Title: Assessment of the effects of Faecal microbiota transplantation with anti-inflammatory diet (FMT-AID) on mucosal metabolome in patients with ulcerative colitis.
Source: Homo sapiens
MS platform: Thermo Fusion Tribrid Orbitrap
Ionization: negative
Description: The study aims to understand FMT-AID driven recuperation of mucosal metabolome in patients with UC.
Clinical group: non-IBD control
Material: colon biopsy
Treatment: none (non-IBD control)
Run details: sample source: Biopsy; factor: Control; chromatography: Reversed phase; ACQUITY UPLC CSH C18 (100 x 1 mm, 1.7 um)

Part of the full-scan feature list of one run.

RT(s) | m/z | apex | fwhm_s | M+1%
781 | 195.8109 | 9.2e3 | 43 | -
781 | 497.5690 | 8.7e3 | 57 | -
781 | 202.9610 | 7.4e3 | 11 | -
781 | 676.0929 | 6.5e3 | 21 | -
782 | 105.0189 | 7.3e3 | 16 | -
782 | 216.8893 | 7.3e3 | 48 | -
784 | 91.0131 | 3.3e4 | 18 | -
784 | 375.8444 | 7.7e3 | 11 | -
784 | 139.0148 | 6.4e3 | 12 | -
788 | 184.8897 | 6.1e3 | 20 | -
789 | 154.9749 | 2.2e4 | 28 | -
789 | 535.0374 | 7.2e3 | 30 | -
789 | 314.8739 | 6.3e3 | 41 | -
789 | 228.9139 | 5.9e3 | 9 | -
789 | 323.0289 | 5.5e3 | 11 | -
791 | 90.9938 | 3.2e4 | 12 | -
791 | 148.9389 | 7.3e3 | 30 | -
793 | 299.8414 | 6.5e3 | 30 | -
793 | 209.9354 | 6.0e3 | 16 | -
795 | 91.0131 | 3.6e4 | 30 | -
795 | 221.8518 | 7.4e3 | 9 | -
795 | 390.8744 | 6.8e3 | 15 | -
795 | 272.9674 | 5.8e3 | 14 | -
795 | 207.0147 | 5.3e3 | 9 | -
797 | 628.0567 | 7.4e3 | 21 | -
802 | 171.9469 | 7.1e3 | 34 | -
804 | 91.0014 | 3.0e4 | 22 | -
804 | 200.8808 | 7.0e3 | 23 | -
804 | 287.9056 | 5.8e3 | 18 | -
806 | 114.0559 | 6.6e3 | 16 | -
806 | 213.1133 | 5.5e3 | 22 | -
807 | 137.0355 | 6.1e3 | 32 | -
809 | 91.0059 | 2.4e4 | 16 | -
809 | 89.0257 | 2.2e4 | 36 | -
811 | 89.0148 | 1.1e4 | 22 | -
811 | 116.9309 | 1.1e4 | 25 | -
813 | 289.9343 | 6.8e3 | 9 | -
813 | 228.9140 | 5.9e3 | 14 | -
815 | 283.9294 | 6.5e3 | 14 | -
815 | 127.0035 | 6.4e3 | 12 | -
815 | 139.0148 | 6.3e3 | 21 | -
815 | 380.0155 | 5.7e3 | 14 | -
818 | 259.9097 | 7.1e3 | 12 | -
818 | 307.8962 | 6.7e3 | 34 | -
820 | 492.8058 | 9.3e3 | 12 | -
820 | 174.9604 | 8.4e3 | 14 | -
820 | 272.9674 | 5.6e3 | 23 | -
823 | 232.0594 | 6.2e3 | 12 | -
825 | 147.0662 | 5.0e3 | 14 | -
827 | 266.8729 | 6.4e3 | 30 | -
829 | 112.9878 | 9.1e3 | 9 | -
831 | 91.0132 | 3.8e4 | 12 | -
831 | 333.8958 | 6.2e3 | 14 | -
831 | 239.1291 | 4.6e3 | 7 | -
832 | 89.0152 | 9.4e3 | 12 | -
